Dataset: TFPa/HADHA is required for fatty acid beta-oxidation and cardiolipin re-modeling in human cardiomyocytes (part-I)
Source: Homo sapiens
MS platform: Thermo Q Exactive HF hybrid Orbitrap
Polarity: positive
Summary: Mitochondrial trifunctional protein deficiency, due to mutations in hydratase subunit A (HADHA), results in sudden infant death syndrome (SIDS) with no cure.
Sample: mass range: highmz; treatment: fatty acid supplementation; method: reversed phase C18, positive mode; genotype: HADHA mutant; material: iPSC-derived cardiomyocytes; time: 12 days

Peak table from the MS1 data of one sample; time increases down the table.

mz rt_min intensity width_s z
1531.948 4.06 6.1e4 2 2
1537.457 4.06 5.6e4 3 1
1561.931 4.06 5.6e4 3 1
1586.967 4.06 4.6e4 3 -
1562.431 4.06 4.4e4 3 -
1861.741 4.06 4.4e4 2 1
1622.892 4.06 4.3e4 3 1
1373.066 4.06 4.2e4 2 -
1623.396 4.06 4.0e4 3 1
1851.743 4.06 3.9e4 2 2
1352.086 4.06 3.9e4 1 -
1828.262 4.06 3.7e4 2 -
1313.854 4.06 3.6e4 2 2
1284.874 4.07 8.4e4 2 2
1605.932 4.07 3.9e4 3 1
1215.701 4.11 5.9e4 3 1
1201.722 4.14 5.5e4 3 1
1267.757 4.15 3.6e4 3 1
1520.076 4.16 1.7e5 2 1
1542.053 4.16 1.6e5 2 1
1639.033 4.16 1.2e5 2 1
1617.053 4.16 1.0e5 2 -
1498.006 4.16 6.9e4 2 1
1601.013 4.16 5.0e4 2 1
1588.008 4.16 4.3e4 2 1
1547.022 4.16 4.1e4 1 -
1609.986 4.16 4.1e4 2 1
1566.030 4.16 3.8e4 2 1
1594.064 4.16 3.8e4 3 1
1663.005 4.16 3.8e4 1 -
1660.009 4.16 1.1e5 2 1
1638.028 4.16 1.1e5 2 -
1616.047 4.16 1.0e5 2 -
1518.998 4.16 9.3e4 2 -
1497.016 4.16 9.2e4 2 -
1618.059 4.16 5.7e4 2 -
1600.007 4.16 4.9e4 2 -
1475.031 4.16 3.7e4 2 1
1519.980 4.17 3.7e4 1 -
1569.015 4.18 4.3e4 4 1
1281.634 4.18 6.3e4 3 1
1547.034 4.18 4.6e4 2 1
1688.887 4.18 4.4e4 1 1
1245.920 4.18 3.8e4 3 2
1782.798 4.19 4.3e5 2 1
1781.779 4.19 4.7e4 1 -
1795.778 4.19 4.7e4 4 1
1297.880 4.19 4.4e4 2 1
1824.847 4.19 4.0e5 2 1
1737.743 4.19 2.0e5 2 1
1838.863 4.19 1.2e5 2 1
1810.828 4.19 3.6e4 2 1
1754.769 4.19 4.2e5 2 1
1474.362 4.20 1.7e5 2 2
1476.868 4.20 4.6e4 2 -
1539.663 4.20 7.4e4 4 -
1796.107 4.20 4.4e4 3 -
1347.332 4.20 3.9e4 5 -
1476.366 4.20 1.0e5 2 1
1475.865 4.21 1.9e5 3 -
1539.377 4.21 1.1e5 5 -
1200.706 4.21 7.3e4 3 1
1347.081 4.21 6.0e4 9 -
1538.950 4.21 4.9e4 4 1
1337.736 4.21 2.4e5 2 1
1539.518 4.21 7.7e4 10 1
1795.605 4.21 5.0e4 2 -
1540.094 4.21 4.6e4 3 -
1273.880 4.21 4.6e4 2 1
1538.808 4.21 4.5e4 4 1
1524.034 4.22 4.6e4 3 1
1545.012 4.22 4.5e4 3 1
1591.031 4.22 6.1e4 3 1
1568.048 4.22 6.3e4 2 1
1523.030 4.22 5.7e4 3 -
1346.832 4.22 4.4e4 3 -
1590.028 4.23 7.0e4 2 -
1612.009 4.23 6.5e4 2 1
1499.030 4.24 5.1e4 3 1
1277.756 4.24 6.4e4 5 1
1346.955 4.24 4.7e4 7 -
1521.009 4.24 4.6e4 2 1
1676.026 4.26 8.3e4 3 1
1699.016 4.26 7.2e4 5 1
1347.205 4.26 6.0e4 7 -
1243.755 4.26 1.5e5 3 1
1654.043 4.26 1.2e5 3 1
1255.767 4.26 1.1e5 5 1
1678.038 4.26 7.6e4 4 -
1698.015 4.26 7.5e4 4 -
1610.026 4.26 7.3e4 4 -
1733.990 4.26 6.5e4 4 -
1843.969 4.26 5.3e4 3 -
1633.050 4.26 5.3e4 1 -
1583.076 4.26 5.2e4 2 1
1631.017 4.26 5.1e4 3 -
1841.966 4.26 4.6e4 3 -
1735.972 4.26 4.0e4 3 -
1373.236 4.26 3.9e4 3 -
1795.437 4.26 3.9e4 8 2
1540.081 4.27 3.8e4 3 -
1726.020 4.27 4.9e4 2 -
1343.756 4.27 8.1e4 3 2
1632.042 4.27 6.8e4 3 -
1582.070 4.27 5.7e4 3 -
1721.988 4.27 4.4e4 4 1
1329.749 4.27 4.0e4 3 2
1683.516 4.27 4.0e4 3 1
1784.007 4.28 3.8e5 3 1
1539.089 4.28 9.4e4 8 -
1762.526 4.28 8.9e4 2 1
1777.984 4.28 8.9e4 3 1
1558.079 4.28 7.9e4 3 1
1712.001 4.28 7.5e4 3 -
1721.508 4.28 6.5e4 3 -
1280.263 4.28 5.9e4 2 2
1780.989 4.28 5.8e4 4 1
1784.511 4.28 5.8e4 2 1
1697.013 4.28 5.5e4 3 2
1695.513 4.28 5.4e4 3 1
1679.040 4.28 4.9e4 4 1
1340.744 4.28 4.4e4 3 2
1720.503 4.28 4.3e4 3 1
1728.031 4.28 4.1e4 2 -
1711.002 4.28 4.0e4 4 -
1781.492 4.28 4.0e4 3 2
1707.017 4.28 3.8e4 3 -
1770.007 4.28 3.8e4 2 2
1635.046 4.28 3.5e5 3 1
1585.029 4.28 2.9e5 4 1
1613.061 4.28 2.9e5 4 1
1563.048 4.28 2.5e5 3 1
1657.030 4.28 2.1e5 3 1
1716.042 4.28 1.6e5 4 1
1735.093 4.28 1.3e5 2 1
1482.051 4.28 1.3e5 2 1
1690.025 4.28 1.1e5 3 -
1432.032 4.28 9.3e4 4 1
1668.043 4.28 8.9e4 3 -
1539.226 4.28 8.4e4 2 -
1696.046 4.28 7.0e4 2 -
1502.075 4.28 6.7e4 2 1
1715.012 4.28 6.6e4 5 -
1685.029 4.28 6.6e4 3 2
1754.061 4.28 5.8e4 2 1
1842.971 4.28 5.1e4 3 -
1632.524 4.28 5.1e4 2 1
1720.517 4.28 4.4e4 2 1
1651.006 4.28 4.3e4 4 1
1628.105 4.28 4.3e4 2 -
1675.013 4.28 4.1e4 3 -
1455.089 4.28 4.0e4 2 1
1477.050 4.28 3.9e4 5 -
1778.490 4.28 3.9e4 2 2
1737.492 4.28 3.9e4 3 2
1736.980 4.28 3.8e4 5 -
1284.237 4.28 3.8e4 3 2
1754.953 4.28 3.8e4 3 -
1573.041 4.28 3.7e4 3 1
1309.244 4.28 3.7e4 3 2
1607.011 4.29 1.7e5 4 1
1694.058 4.29 1.4e5 6 -
1739.023 4.29 9.1e4 4 -
1632.029 4.29 6.5e4 4 -
1255.258 4.29 6.2e4 3 1
1649.089 4.29 4.4e4 1 1
1530.050 4.29 4.0e4 3 -
1702.024 4.29 3.8e4 5 1
1657.525 4.29 3.8e4 3 1
1750.494 4.29 3.8e4 3 -
1796.962 4.29 3.7e4 3 -
1593.015 4.29 3.6e4 3 1
1686.999 4.30 4.1e4 3 1
1600.067 4.30 3.9e4 7 -
1698.528 4.30 3.9e4 5 1
1708.512 4.30 3.8e4 4 2
1480.034 4.30 5.5e4 3 1
1734.969 4.30 4.8e4 4 -
1268.267 4.31 4.1e4 4 2
1766.057 4.31 4.5e5 2 1
1789.040 4.31 2.3e5 1 1
1633.028 4.31 1.8e5 2 1
1810.030 4.31 1.5e5 3 1
1661.055 4.31 1.4e5 6 1
1683.048 4.31 8.0e4 2 1
1430.018 4.31 4.4e4 2 1
1310.752 4.31 4.4e4 5 -
1561.018 4.31 4.3e4 2 1
1357.770 4.31 4.1e4 4 -
1722.513 4.31 3.9e4 4 1
1869.978 4.31 3.7e4 2 -
1744.071 4.32 3.8e5 4 1
1611.044 4.32 3.1e5 3 1
1281.775 4.32 6.8e4 3 2
1724.041 4.32 5.2e4 2 1
1775.527 4.32 3.8e4 5 2
1734.534 4.33 3.9e4 2 1
1836.037 4.33 2.5e5 4 1
1640.080 4.33 1.3e5 5 1
1814.555 4.33 1.0e5 2 1
1393.075 4.33 7.1e4 3 1
1371.784 4.33 4.8e4 3 2
1846.989 4.33 3.8e4 3 1
1596.081 4.34 8.3e4 3 1
1830.017 4.34 7.0e4 3 1
1803.056 4.34 5.9e4 3 2
1825.030 4.34 5.7e4 3 2
1789.549 4.34 5.7e4 4 1
1358.279 4.34 4.8e4 3 2
1724.541 4.34 4.5e4 4 -
1836.540 4.34 4.2e4 3 -
1811.538 4.34 4.1e4 4 1
1764.534 4.34 3.8e4 5 -
1795.775 4.34 3.6e4 2 -
1691.030 4.34 1.3e5 4 1
1808.038 4.34 1.1e5 3 1
1333.481 4.34 6.6e4 3 -
1574.104 4.34 6.3e4 2 -
1382.777 4.34 6.2e4 3 2
1368.776 4.34 3.9e4 2 2
1669.052 4.35 5.0e5 3 1
1553.078 4.35 4.6e5 2 1
1665.099 4.35 4.4e5 3 1
1603.094 4.35 3.5e5 2 1
1527.061 4.35 3.2e5 2 1
1730.073 4.35 2.8e5 3 1
1708.088 4.35 2.6e5 2 1
1619.035 4.35 2.3e5 3 1
1579.096 4.35 1.6e5 3 1
1706.073 4.35 1.5e5 3 1
1695.067 4.35 1.5e5 7 1
1503.060 4.35 1.2e5 3 1
1645.053 4.35 1.1e5 6 1
1737.109 4.35 1.0e5 2 1
1684.091 4.35 9.8e4 2 1
1419.088 4.35 6.4e4 3 1
1539.058 4.35 5.7e4 3 -
1726.128 4.35 5.5e4 2 -
1469.105 4.35 5.5e4 3 1
1333.984 4.35 5.0e4 2 -
1488.096 4.35 4.8e4 2 -
1737.547 4.35 4.6e4 3 1
1658.070 4.35 4.1e4 3 -
1687.082 4.36 3.0e5 3 1
1535.089 4.36 2.5e5 4 -
1639.073 4.36 2.2e5 5 -
1209.745 4.36 1.7e5 3 1
1752.054 4.36 8.8e4 3 1
1690.085 4.36 8.4e4 3 -
1680.054 4.36 7.6e4 5 1
1549.041 4.36 7.4e4 3 1
1715.111 4.36 5.6e4 2 -
1698.061 4.36 5.0e4 3 -
1759.036 4.36 4.7e4 3 -
1653.110 4.36 4.6e4 2 1
1291.262 4.36 3.7e4 5 2
1641.009 4.37 7.9e4 4 1
1748.044 4.37 6.7e4 3 1
1755.046 4.37 4.4e4 3 -
1734.533 4.37 3.7e4 3 -
1728.047 4.37 6.4e4 3 1
1716.011 4.37 5.1e4 2 -
1294.278 4.37 5.0e4 2 2
1673.557 4.37 4.8e4 2 -
1610.122 4.38 3.8e5 2 1
1637.060 4.38 3.6e5 3 1
1710.067 4.38 1.7e5 1 1
1575.060 4.38 1.4e5 2 1
1625.077 4.38 1.3e5 3 1
1648.057 4.38 9.9e4 5 -
1265.707 4.38 8.5e4 2 1
1565.049 4.38 8.2e4 8 -
1662.049 4.38 8.1e4 5 -
1775.034 4.38 5.8e4 1 -
1703.037 4.38 5.8e4 3 1
1788.012 4.38 5.3e4 1 -
1244.782 4.38 5.2e4 3 -
1659.542 4.38 5.0e4 3 1
1751.028 4.38 4.5e4 5 -
1748.538 4.38 4.4e4 4 -
1684.545 4.38 4.4e4 1 1
1697.519 4.38 4.3e4 4 -
1791.044 4.38 4.1e4 2 -
1701.023 4.38 4.0e4 6 -
1662.530 4.38 4.0e4 2 -
1659.046 4.38 2.2e5 3 1
1537.097 4.38 9.9e4 3 -
1713.006 4.38 7.5e4 8 1
1663.994 4.38 6.8e4 2 -
1761.011 4.38 6.7e4 4 -
1295.280 4.38 6.4e4 3 -
1602.086 4.38 5.9e4 3 -
1231.289 4.38 5.1e4 5 -
1727.022 4.38 5.0e4 2 -
1674.048 4.38 4.6e4 5 -
1260.269 4.38 4.4e4 8 -
1269.268 4.38 4.4e4 3 -
1650.523 4.38 4.0e4 1 -
1736.540 4.38 3.9e4 5 -
1762.019 4.39 5.3e4 4 -
1683.032 4.39 4.8e4 2 -
1206.280 4.39 3.9e4 5 -
1647.054 4.39 9.8e4 7 -
1598.050 4.39 9.1e4 4 -
1587.025 4.39 9.1e4 4 1
1663.065 4.39 9.1e4 1 -
1740.029 4.39 5.6e4 3 -
1712.006 4.39 5.6e4 2 -
1734.974 4.39 4.9e4 3 -
1702.021 4.39 4.9e4 7 -
1689.998 4.39 4.7e4 1 -
1647.536 4.39 4.4e4 5 -
1733.013 4.39 4.2e4 1 -
1307.691 4.39 4.2e4 2 1
1558.001 4.39 3.8e4 3 1
1767.035 4.39 3.7e4 1 -
1778.982 4.39 3.6e4 2 -
1668.033 4.40 6.5e4 4 -
1710.975 4.40 4.1e4 2 1
1634.534 4.40 3.9e4 4 -
1672.530 4.40 3.6e4 5 -
1609.022 4.40 8.3e4 4 -
1688.982 4.40 4.3e4 2 -
1536.008 4.40 4.2e4 1 -
1667.024 4.41 5.8e4 3 -
1736.988 4.41 4.3e4 3 -
1716.035 4.41 4.8e4 2 -
1231.766 4.41 4.8e4 2 -
1635.539 4.41 4.3e4 4 1
1648.541 4.41 3.9e4 7 -
1613.053 4.41 2.2e5 3 1
1635.044 4.41 1.8e5 4 -
1591.088 4.41 1.5e5 1 -
1663.084 4.41 1.4e5 2 1
1592.070 4.41 1.0e5 4 -
1686.057 4.41 9.3e4 5 -
1641.081 4.41 8.2e4 6 -
1643.028 4.41 7.7e4 11 1
1515.028 4.41 5.5e4 6 -
1690.003 4.41 5.5e4 5 -
1621.538 4.41 5.1e4 6 1
1673.057 4.41 5.0e4 8 -
1678.020 4.41 5.0e4 4 1
1218.794 4.41 4.8e4 2 -
1707.963 4.41 4.6e4 1 -
1625.528 4.41 4.6e4 3 -
1248.775 4.41 4.2e4 2 -
1616.999 4.41 4.1e4 1 -
1608.533 4.41 4.1e4 2 -
1629.015 4.41 4.1e4 3 -
1610.542 4.41 3.8e4 1 1
1676.020 4.42 4.1e4 2 -
1204.772 4.42 4.3e4 4 1
1593.000 4.42 3.9e4 3 -
1650.533 4.42 3.7e4 2 -
1636.043 4.42 1.3e5 4 -
1612.024 4.42 9.3e4 5 -
1622.050 4.42 8.5e4 9 -
1642.082 4.42 6.5e4 7 -
1650.009 4.42 5.4e4 2 -
1657.044 4.42 4.3e4 5 -
1985.803 4.42 4.2e4 2 -
1598.544 4.42 4.1e4 6 -
1962.810 4.42 4.0e4 2 -
1951.837 4.42 3.9e4 3 -
1699.995 4.42 3.8e4 3 -
1248.270 4.42 3.8e4 4 -
1218.785 4.43 4.8e4 2 2
1230.786 4.43 3.7e4 5 -
1570.558 4.43 3.7e4 4 -
1583.998 4.43 9.6e4 4 1
1506.047 4.43 9.1e4 4 1
1685.048 4.43 9.0e4 7 -
1610.001 4.43 6.6e4 6 -
1605.995 4.43 5.8e4 5 -
1608.540 4.43 4.0e4 5 1
1594.550 4.43 3.9e4 4 2
1532.565 4.43 3.8e4 3 -
1627.995 4.43 3.8e4 4 1
1496.569 4.43 3.7e4 2 1
1483.052 4.43 3.7e5 4 -
1582.087 4.43 2.9e5 4 1
1540.059 4.43 1.6e5 3 1
1573.045 4.43 1.2e5 4 1
1570.031 4.43 9.5e4 4 1
1456.030 4.43 8.7e4 5 1
1623.059 4.43 8.6e4 6 -
1601.067 4.43 8.3e4 7 1
1490.033 4.43 8.0e4 3 1
1563.020 4.43 7.6e4 4 1
1422.053 4.43 6.6e4 2 1
1654.026 4.43 5.9e4 6 1
1433.107 4.43 5.8e4 3 -
1918.841 4.43 5.6e4 2 -
1941.843 4.43 5.0e4 1 -
1944.828 4.43 4.9e4 3 1
1599.540 4.43 4.8e4 4 1
1950.828 4.43 4.8e4 3 -
1616.538 4.43 4.7e4 3 2
1561.547 4.43 4.6e4 2 -
